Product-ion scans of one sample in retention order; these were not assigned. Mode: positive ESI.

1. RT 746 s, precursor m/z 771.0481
#mz,rel_int
226.9525,100
498.9014,40
158.9642,35
566.8906,30
362.9252,25
430.9141,19
294.9452,14
769.4385,14
634.8714,11
701.3956,11
704.6513,11
296.9866,10
702.8630,10
768.6972,10
769.4866,9
188.9836,9
705.6597,8
359.1424,8
736.8630,8
641.0040,7
203.1003,7
243.1199,7
359.9234,7
363.1998,7
370.2718,7
227.9539,7
217.1065,7
764.8864,7

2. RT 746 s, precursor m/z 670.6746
#mz,rel_int
558.3714,100
667.3990,78
226.9523,66
362.9262,61
668.4010,59
498.9056,56
469.9257,53
668.6436,47
311.2876,45
265.9639,37
334.1285,36
423.1449,35
559.3773,35
158.9844,34
327.1186,33
150.1295,32
204.0855,30
264.9267,30
430.9149,30
601.2050,30
433.3770,29
640.9033,29
312.2986,28
447.9199,28
298.9866,28
667.8222,28
295.1935,27
316.1780,27

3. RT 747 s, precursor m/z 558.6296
#mz,rel_int
265.9680,100
555.3147,81
247.9061,79
243.1113,77
352.9037,75
526.8221,75
557.0956,72
188.0961,68
554.4255,67
282.2874,65
397.2612,65
517.4563,64
189.0823,63
516.4384,61
555.3704,60
158.9592,56
210.0412,55
277.1385,55
281.3111,55
513.3935,53
555.2327,53
285.0343,52
122.0969,51
203.9041,48
227.1175,48
295.2353,48
509.5569,48
459.3041,43

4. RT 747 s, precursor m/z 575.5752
#mz,rel_int
463.3031,100
573.3299,55
573.8387,47
351.2200,32
464.3103,30
226.9479,29
440.8242,27
452.1505,25
533.7729,25
94.0685,24
449.1853,24
133.0817,23
265.9687,22
234.9838,22
351.7571,22
572.5715,21
507.1534,21
572.5341,21
351.1788,21
368.9568,21
453.4969,21
573.3670,21
158.9634,20
199.0605,20
441.2839,20
530.4316,20
572.3130,20
180.0760,20

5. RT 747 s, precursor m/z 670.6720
#mz,rel_int
446.2549,100
226.9529,90
558.3831,84
362.9253,65
311.2967,61
158.9644,42
283.2702,39
667.4187,39
447.2623,36
334.1346,36
559.3790,33
242.9283,29
401.9467,27
310.3120,26
430.9164,26
498.9038,25
668.6209,25
108.0770,24
265.9775,24
566.8985,24
294.9384,23
469.9195,23
480.5449,23
227.9639,22
129.9905,21
206.1406,21
156.9915,20
363.9278,20

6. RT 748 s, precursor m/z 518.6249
#mz,rel_int
226.9559,100
349.1795,80
262.2548,73
175.9558,70
516.5424,65
141.0132,53
483.3229,53
363.9406,52
485.7888,52
191.1841,49
181.9472,48
462.3403,47
480.5125,47
270.3242,46
280.2708,46
447.9000,46
485.2715,46
135.0039,45
480.5754,45
242.2913,44
252.8839,44
515.2815,44
503.3060,43
321.6509,42
383.2412,42
227.9609,41
269.9514,41
417.2442,41

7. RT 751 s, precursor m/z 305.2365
#mz,rel_int
305.2375,100
303.2178,6
170.0298,3
243.7718,3
196.1787,3
301.2519,3
302.2094,3
285.3044,2
208.0627,2
167.0794,2
191.1552,2
149.0602,2
248.2350,2
303.3140,2
303.1790,2

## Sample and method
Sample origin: Cyanobacteria
Mass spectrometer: maXis
Preparation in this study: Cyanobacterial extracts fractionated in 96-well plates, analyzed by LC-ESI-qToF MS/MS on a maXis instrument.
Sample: method: LC-ESI-qToF MS/MS, maXis
Project: Cyanobacteria
Accession: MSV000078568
